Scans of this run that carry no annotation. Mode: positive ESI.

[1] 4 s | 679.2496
#m/z (Th),rel_int
337.1014,54
338.1039,12
365.1335,100
366.1368,20
367.1417,3

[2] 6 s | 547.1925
#m/z (Th),rel_int
233.0715,14
337.1020,100
338.1058,25
339.1103,3

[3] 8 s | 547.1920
#m/z (Th),rel_int
233.0739,11
337.1016,100
338.1038,21
339.1026,4

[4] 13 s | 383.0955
#m/z (Th),rel_int
105.0290,62
106.0311,6
145.0084,3
149.0562,100
182.0342,3
199.0406,52
200.0453,9
201.0366,3
207.0480,8
215.0213,4
225.0552,13
251.0759,3
333.2456,6
355.0977,5

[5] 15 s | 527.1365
#m/z (Th),rel_int
138.0493,7
143.0129,2
168.0633,2
186.0720,3
204.0874,5
245.0489,5
263.0590,8
264.0608,2
265.0563,2
276.0672,2
305.0696,5
349.1062,2
365.1039,3
381.0786,4
527.1356,100

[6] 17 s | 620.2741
#m/z (Th),rel_int
85.0212,6
86.0907,26
97.0231,10
111.0414,4
127.0358,11
132.0977,100
133.0999,10
138.0528,4
145.0454,36
146.0472,4
147.0618,9
163.0564,86
164.0607,12
168.0615,6
204.0846,5
245.0468,7
255.0858,8
263.0576,8
305.0654,5
309.1101,4
325.1093,9
511.1652,4

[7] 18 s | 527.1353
#m/z (Th),rel_int
86.0921,3
118.0840,2
159.0734,2
168.0612,7
186.0713,3
195.0417,3
201.0423,2
203.0374,2
204.0842,3
216.2063,2
245.0464,5
263.0583,5
264.0656,2
265.0629,2
305.0717,3
349.1012,3
365.1008,4
366.1210,2
381.0737,8
383.0951,2
525.2845,55
527.1365,100

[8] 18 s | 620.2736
#m/z (Th),rel_int
85.0235,8
86.0910,12
91.0340,3
97.0225,5
127.0344,10
129.0507,6
130.0834,5
132.0975,100
133.1004,6
145.0453,34
147.0613,9
163.0566,61
164.0590,3
204.0823,4
255.0806,8
263.0561,5
273.0966,5
278.1558,7
307.0893,3
309.1115,4
325.1104,14
511.1603,3

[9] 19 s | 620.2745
#m/z (Th),rel_int
85.0231,5
86.0915,18
91.0354,5
97.0240,5
111.0389,3
127.0336,12
129.0494,10
132.0983,100
133.1015,7
145.0455,48
147.0608,11
163.0571,65
164.0614,4
181.0663,3
204.0881,3
255.0829,7
260.1440,3
273.0908,5
278.1564,6
305.0690,4
309.1202,4
325.1093,9

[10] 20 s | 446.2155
#m/z (Th),rel_int
86.0917,55
87.0944,5
105.0290,5
114.0870,8
131.1116,7
132.0980,100
133.1013,7
138.0505,7
144.0201,6
149.0577,25
191.0476,5
219.0118,5
241.1260,6
255.0582,6
262.0284,5
264.0660,7
279.0373,8
357.0974,4

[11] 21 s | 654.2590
#m/z (Th),rel_int
97.0242,3
111.0373,2
120.0760,20
127.0335,3
144.0590,2
145.0467,7
147.0658,3
163.0571,12
166.0512,2
166.0827,31
167.0865,4
204.0851,5
273.0953,4
279.0360,4
309.1158,2
337.1021,100
338.1046,30
339.1071,3
362.0991,2
407.0776,1
511.1219,2
511.1639,3

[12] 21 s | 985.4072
#m/z (Th),rel_int
168.0610,11
186.0776,4
204.0838,85
205.0836,8
350.1446,17
354.1016,4
366.1369,97
367.1425,13
508.1650,5
511.1579,12
512.1969,100
513.1995,24
514.2049,8
528.1911,11
708.2610,3

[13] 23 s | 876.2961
#m/z (Th),rel_int
204.0856,10
366.1402,11
367.1390,8
368.1472,4
511.1659,10
512.2016,4
513.2003,7
876.2991,100

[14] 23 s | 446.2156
#m/z (Th),rel_int
86.0915,100
86.1173,6
87.0949,18
105.0273,5
126.0506,9
132.0980,58
138.0489,7
149.0563,29
150.0618,6
261.0201,8
279.0373,9

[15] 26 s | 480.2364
#m/z (Th),rel_int
120.0763,56
121.0609,100
122.0650,10
131.0448,8
138.0869,12
149.0544,6
166.0818,9
191.0349,5

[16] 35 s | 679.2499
#m/z (Th),rel_int
164.0753,1
243.0963,2
337.1028,43
338.1044,7
365.1341,100
366.1384,18
367.1360,2

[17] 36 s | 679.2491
#m/z (Th),rel_int
163.0704,1
337.1013,45
338.1064,9
339.1096,2
365.1340,100
366.1378,16
367.1316,2

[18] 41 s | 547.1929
#m/z (Th),rel_int
147.0570,3
188.0712,5
233.0764,15
337.1035,100
338.1070,17
339.1062,3

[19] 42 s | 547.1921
#m/z (Th),rel_int
188.0680,5
233.0782,12
234.0814,3
337.1024,100
338.1039,17

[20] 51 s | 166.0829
#m/z (Th),rel_int
77.0338,11
91.0488,25
93.0638,4
102.0430,4
103.0499,100
103.0844,2
104.0538,11
118.0604,6
119.0666,2
120.0761,22

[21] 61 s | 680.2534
#m/z (Th),rel_int
337.1021,52
338.1050,6
339.1092,2
365.1326,100
365.1999,1
366.1377,31
367.1371,4

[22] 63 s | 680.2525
#m/z (Th),rel_int
243.0963,2
325.0217,1
337.1018,47
338.1059,8
339.1091,2
365.1351,100
365.2112,1
366.1390,20
367.1439,5

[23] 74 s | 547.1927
#m/z (Th),rel_int
139.0574,2
188.0638,4
189.0743,3
205.0908,2
233.0750,25
237.0544,2
244.0318,2
252.9864,2
331.0941,3
336.7574,2
337.0108,2
337.1001,100
338.1062,25
344.1034,2
353.9585,2
400.3809,2
410.9586,2
429.0675,2
443.0298,2
450.0416,2
500.8981,2
530.9309,2

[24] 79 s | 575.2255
#m/z (Th),rel_int
233.0791,6
241.0389,4
249.0643,4
261.1039,46
262.1112,10
263.1163,7
276.9633,4
279.0353,7
280.0394,5
291.0320,4
298.9976,5
313.0157,4
337.1032,100
338.0996,12
365.1327,80
366.1435,20
367.1405,8
382.1503,4
429.2769,6
443.8598,5
510.9878,4
526.7532,4

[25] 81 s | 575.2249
#m/z (Th),rel_int
132.0932,6
173.0755,7
176.9996,5
261.1071,39
262.1081,5
279.0348,8
307.2420,6
317.1813,8
329.8784,5
335.1797,5
337.1030,67
338.1055,7
339.1072,7
341.9724,5
365.1320,100
366.1361,35
367.1322,5
380.9858,5
399.1177,7
405.0435,5
467.3875,5
534.9056,5

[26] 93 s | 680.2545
#m/z (Th),rel_int
150.0543,1
337.1027,52
338.1053,13
339.1053,1
365.1345,100
366.1389,24
367.1386,3
543.0158,1

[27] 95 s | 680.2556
#m/z (Th),rel_int
149.0504,1
337.1017,57
337.2018,1
338.1052,13
338.2402,1
339.1048,3
365.1334,100
366.1389,30
366.3217,1
367.1347,2

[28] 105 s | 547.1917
#m/z (Th),rel_int
115.0312,2
121.0983,2
168.0630,2
172.0299,2
188.0709,7
209.9526,2
215.0194,3
233.0774,16
234.0820,2
272.9511,2
284.9170,2
301.2220,3
337.1028,100
338.1027,13
339.1036,2
349.0934,2
350.8434,2
357.1090,2
359.0159,2
394.0403,2
460.0998,2
540.7161,2

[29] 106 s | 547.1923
#m/z (Th),rel_int
169.0443,2
188.0668,8
189.0680,2
233.0759,11
263.0559,3
300.8380,2
311.0762,2
319.0115,2
333.1466,2
334.9971,2
337.1027,100
338.1069,15
339.1099,6
340.1015,2
366.0205,2
387.0052,3
392.7776,2
402.9456,2
409.1124,2
432.9353,2
468.8059,2
530.2447,2

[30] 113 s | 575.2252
#m/z (Th),rel_int
183.0974,6
232.1741,4
233.0744,13
243.0998,6
261.1052,37
262.1039,11
267.0562,6
279.0382,6
283.0226,4
296.8464,5
314.7977,6
337.0250,5
337.1047,74
339.1068,6
365.1358,100
366.1353,30
368.4443,6
389.8735,7
393.3223,4
453.0457,5
457.0475,4
476.9880,5

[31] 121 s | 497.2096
#m/z (Th),rel_int
105.0256,7
153.1347,5
183.0976,6
212.9270,5
234.0576,5
261.0252,5
277.0204,4
295.0806,5
302.8736,7
327.9759,6
337.1018,100
338.1000,31
339.1059,23
348.9484,5
365.1311,10
377.3098,7
380.9395,5
393.1679,4
410.8741,5
424.3456,8
453.3194,8
485.1135,4

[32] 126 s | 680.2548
#m/z (Th),rel_int
337.1021,46
337.2411,1
338.1055,9
338.2654,1
365.1343,100
366.1378,22
367.1402,5
368.1479,1
420.7841,1
433.1371,1
433.9622,1

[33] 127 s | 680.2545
#m/z (Th),rel_int
183.0921,2
243.0974,3
336.8109,1
337.1016,62
338.1029,9
364.0839,1
365.1340,100
365.2036,3
366.1382,21
367.1399,3
367.2391,1
368.1355,1
476.0146,1
633.1107,1

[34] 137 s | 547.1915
#m/z (Th),rel_int
159.0851,2
163.0692,2
188.0673,18
189.0828,2
206.1122,2
233.0779,15
234.0738,5
251.0901,2
266.1405,2
267.0611,2
321.0507,2
337.0323,2
337.1015,100
338.0665,2
338.1066,20
339.1106,2
365.1378,2
384.9341,3
395.0692,2
426.8898,2
446.9528,2
501.0470,2

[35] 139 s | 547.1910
#m/z (Th),rel_int
105.0301,2
144.0749,1
146.0554,3
159.0865,3
160.0925,1
180.8969,2
188.0680,14
189.0738,1
199.0434,1
205.0936,3
233.0753,10
334.1028,1
337.1025,100
338.1017,17
339.1122,2
400.9975,2
430.9563,1
450.3696,1
452.9693,1
455.8643,2
482.9216,1
505.0499,2

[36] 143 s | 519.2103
#m/z (Th),rel_int
96.0378,5
106.0319,4
142.0585,4
144.0739,4
146.0555,37
147.0603,4
159.0896,7
163.0786,4
188.0676,100
189.0713,14
203.0197,4
205.0954,16
206.0891,4
209.1260,4
233.0832,4
279.0353,7
323.0799,6
337.0981,6
365.1320,4
367.8669,4
422.8986,4
450.1227,6

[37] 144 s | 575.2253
#m/z (Th),rel_int
144.0573,5
149.0562,5
233.0777,7
254.0340,6
261.1061,36
265.1191,4
279.0365,6
293.0914,6
335.9730,5
337.1059,67
338.1125,17
357.2233,4
365.1321,100
366.1412,18
367.1396,5
384.9578,5
396.0550,6
414.0451,5
451.1467,5
456.8248,5
461.9234,6
499.9539,5

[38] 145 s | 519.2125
#m/z (Th),rel_int
118.0620,3
132.0730,6
143.0634,2
144.0722,3
145.0788,2
146.0213,3
146.0556,23
149.0560,2
159.0868,7
188.0679,100
189.0634,3
205.0930,11
206.0975,2
227.9671,2
237.9626,2
243.0377,2
259.0089,2
337.0983,3
404.1099,2
418.9690,2
440.9984,2
511.1422,2

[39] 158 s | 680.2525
#m/z (Th),rel_int
243.0874,1
337.1023,43
338.1074,9
339.1035,1
365.1342,100
366.1378,25
367.1423,4

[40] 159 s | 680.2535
#m/z (Th),rel_int
243.1015,1
337.1026,48
338.1046,11
365.1329,100
366.1364,21
367.1399,5

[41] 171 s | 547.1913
#m/z (Th),rel_int
149.0520,2
192.0294,2
198.1449,3
200.9961,3
233.0746,13
244.9948,2
265.1248,2
280.0373,3
282.2183,2
309.0919,3
317.1772,2
329.0890,2
332.1764,2
337.1023,100
338.1062,18
339.1138,2
354.9878,2
397.2061,4
427.1515,2
450.1444,2
526.7131,2
530.1611,2

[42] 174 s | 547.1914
#m/z (Th),rel_int
145.0672,2
149.0596,2
163.0668,2
168.0690,2
188.9897,2
203.0998,2
215.0807,2
233.0776,13
234.0814,4
238.1028,2
269.1128,2
271.0071,2
289.1414,2
331.2087,2
333.0450,2
337.1016,100
338.1074,21
339.1971,2
375.1218,2
386.0572,2
454.0921,2
519.2338,2

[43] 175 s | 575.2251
#m/z (Th),rel_int
127.0316,5
144.0611,3
155.0262,4
219.0185,3
233.0783,5
235.0394,6
261.1065,23
275.1139,4
277.1122,4
288.1642,4
291.0767,4
303.1503,4
309.0448,4
337.1009,62
338.1095,10
340.0961,4
343.1206,4
347.0484,7
355.1973,4
361.1016,4
365.1328,100
366.1340,27

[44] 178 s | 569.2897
#m/z (Th),rel_int
98.9734,6
164.1046,10
196.1299,43
197.1355,16
210.1052,8
230.1359,12
245.1790,14
251.1183,10
252.1257,17
276.1458,8
277.1821,7
323.1933,100
324.1931,15
325.2093,6
335.1899,15
337.1009,18
353.2039,21
365.1356,7
371.2151,44
372.2206,7
389.2274,15
533.2750,7

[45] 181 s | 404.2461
#m/z (Th),rel_int
95.0779,10
105.0265,11
111.0720,10
122.0555,18
126.0915,11
135.0735,13
158.1203,9
163.0665,11
164.1015,49
169.0683,15
178.1130,10
185.0799,18
193.1336,10
196.1302,29
212.1240,53
221.0466,12
230.1361,100
260.0470,10
277.1927,26
323.1975,64
347.1664,12
371.2094,13

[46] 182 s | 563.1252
#m/z (Th),rel_int
110.9689,4
126.0478,5
142.9931,5
158.9927,8
177.0020,5
203.0187,6
215.0218,5
251.1213,100
252.1222,10
259.1072,5
277.0340,4
313.0561,14
333.0636,8
337.1029,25
365.1409,6
366.1301,5
403.0859,13
445.0985,5
476.1273,5
517.1147,18
518.1242,9
530.0586,4

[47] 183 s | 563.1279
#m/z (Th),rel_int
130.0471,6
145.0103,6
170.0525,6
180.9759,7
188.1007,6
202.0073,9
219.0257,6
237.0297,7
244.8941,6
249.1106,9
251.1220,100
252.1247,15
295.0660,6
333.0480,6
333.1980,8
337.1033,59
338.1071,6
363.1746,6
365.1353,12
441.1707,14
517.1181,7
533.1349,7

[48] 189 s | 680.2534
#m/z (Th),rel_int
243.0954,2
337.1017,44
338.1067,9
339.1035,2
365.1335,100
366.1373,25
367.1398,3

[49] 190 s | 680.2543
#m/z (Th),rel_int
243.0995,1
337.1016,43
338.1069,8
339.1103,2
365.1339,100
365.1964,1
366.1384,24
367.1371,2

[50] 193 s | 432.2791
#m/z (Th),rel_int
87.0401,9
89.0540,100
90.0580,9
98.9756,10
105.0275,16
120.0861,10
133.0829,81
149.0591,18
153.0056,9
177.1060,12
178.1086,9
180.0998,10
193.0362,11
215.0312,9
231.0575,8
265.0927,12
277.0014,10
325.1081,9
340.0067,8
395.0282,9
402.9068,9
415.2611,20

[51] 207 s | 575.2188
#m/z (Th),rel_int
97.0394,5
103.0351,12
149.0555,7
167.0670,5
209.1489,13
233.0746,8
254.2428,5
261.1066,40
262.1117,6
263.1205,5
288.0397,5
333.1506,5
337.1025,100
338.1091,13
341.1366,5
351.1789,5
365.1337,85
366.1385,25
385.9803,4
441.0077,5
495.2325,7
575.2126,10

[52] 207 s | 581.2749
#m/z (Th),rel_int
138.0500,5
149.0565,11
151.0380,5
167.0668,22
217.0896,5
236.1012,9
249.1084,7
265.1046,6
265.1400,5
267.1546,69
268.1220,5
268.1580,10
268.1850,5
269.1682,7
281.0943,5
325.0928,5
337.1044,100
338.1076,20
365.1318,6
387.1418,6
491.6511,5
544.1014,5

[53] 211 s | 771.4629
#m/z (Th),rel_int
199.1098,8
227.1690,11
294.1838,15
295.1736,6
312.1900,15
329.1733,5
330.1826,6
337.1028,5
365.2043,4
407.2506,5
425.2687,6
426.2328,9
510.3551,4
520.3473,10
528.2604,8
529.2640,4
539.3597,4
545.2908,100
546.2964,32
547.2929,8
753.4379,5
771.4559,23

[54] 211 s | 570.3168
#m/z (Th),rel_int
96.0391,7
144.0234,6
197.0104,8
201.0778,7
211.1437,6
215.1020,9
221.1158,9
233.1139,7
240.1183,7
241.0604,7
246.9921,6
249.1104,100
250.1108,13
265.1361,7
267.1605,9
268.1659,8
336.0393,7
337.1005,13
359.0726,6
365.1332,11
487.7516,8
570.3146,88

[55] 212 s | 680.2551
#m/z (Th),rel_int
89.0557,1
133.0831,3
177.1094,1
221.1364,1
337.1020,42
338.1053,7
339.1123,2
365.1342,100
366.1383,21
367.1362,2

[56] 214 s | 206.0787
#m/z (Th),rel_int
91.0501,11
103.0494,29
115.0505,23
116.0562,10
118.0585,24
128.0478,8
130.0610,100
131.0674,6
134.0546,9
143.0684,23
161.0730,5
165.0356,5
178.9932,5
179.9711,11
191.0556,6
199.0620,8
200.0468,9

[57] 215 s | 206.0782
#m/z (Th),rel_int
89.0330,9
91.0514,14
103.0504,9
105.0715,5
113.0356,3
115.0513,22
116.0524,10
117.0533,17
118.0593,22
119.0675,4
122.0716,4
130.0617,100
131.0648,10
132.0275,3
140.0359,3
142.0621,11
143.0684,18
146.0615,3
160.9885,2
170.0543,5
171.0632,4
203.0641,4

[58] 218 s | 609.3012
#m/z (Th),rel_int
160.0402,5
163.0670,2
224.0870,2
227.1642,1
265.1454,3
267.1535,100
268.1565,19
269.1583,3
269.9925,2
288.1459,2
293.1360,4
295.1461,3
337.1042,11
338.0998,2
345.0938,2
365.1352,30
365.1884,2
366.1343,8
367.1336,2
369.1273,2
380.6814,2
473.1319,2

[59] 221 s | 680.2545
#m/z (Th),rel_int
89.0538,1
181.0437,1
337.1024,50
338.1053,9
339.1068,1
365.1339,100
366.1364,23
367.1415,3

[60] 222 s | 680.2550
#m/z (Th),rel_int
243.0965,1
337.1033,51
338.1057,9
339.1100,1
365.0851,1
365.1349,100
366.1364,21
367.1411,4
368.1433,1

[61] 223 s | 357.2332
#m/z (Th),rel_int
87.0366,5
89.0535,11
105.0288,46
128.0622,7
131.0633,5
133.0857,10
137.0908,6
147.1154,6
151.0766,7
163.0725,100
178.9984,6
203.0309,6
216.0295,6
227.0659,7
233.1184,5
243.0777,5
252.0756,7
272.0757,5
281.1697,5
293.0979,7
305.1530,6
355.2744,18

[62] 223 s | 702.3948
#m/z (Th),rel_int
163.0731,47
181.0460,6
213.1219,6
219.1491,7
261.1208,7
275.0281,6
291.0297,8
337.1100,15
356.0677,7
365.1375,32
367.0433,7
385.2135,8
386.0585,9
397.0829,7
449.2414,6
464.4709,8
509.7114,7
512.2688,7
592.7143,7
598.3056,6
687.6432,6
702.3948,100

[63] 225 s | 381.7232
#m/z (Th),rel_int
89.0553,57
102.0655,28
133.0805,100
138.0503,24
149.0575,68
177.1102,35
178.1073,30
185.0419,31
191.0356,29
233.0699,45
237.0810,24
240.1037,25
284.1327,56
285.1273,25
321.1080,25
344.1548,25
347.2278,27
347.2538,37
355.0978,42
359.1814,30
359.6848,60
365.2303,30

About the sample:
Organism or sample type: Homo sapiens
Instrument: maXis
Study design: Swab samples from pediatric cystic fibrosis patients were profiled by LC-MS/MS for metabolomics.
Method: maXis LC-MS/MS
Clinical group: pediatric cystic fibrosis
Data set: Pediatric CF samples
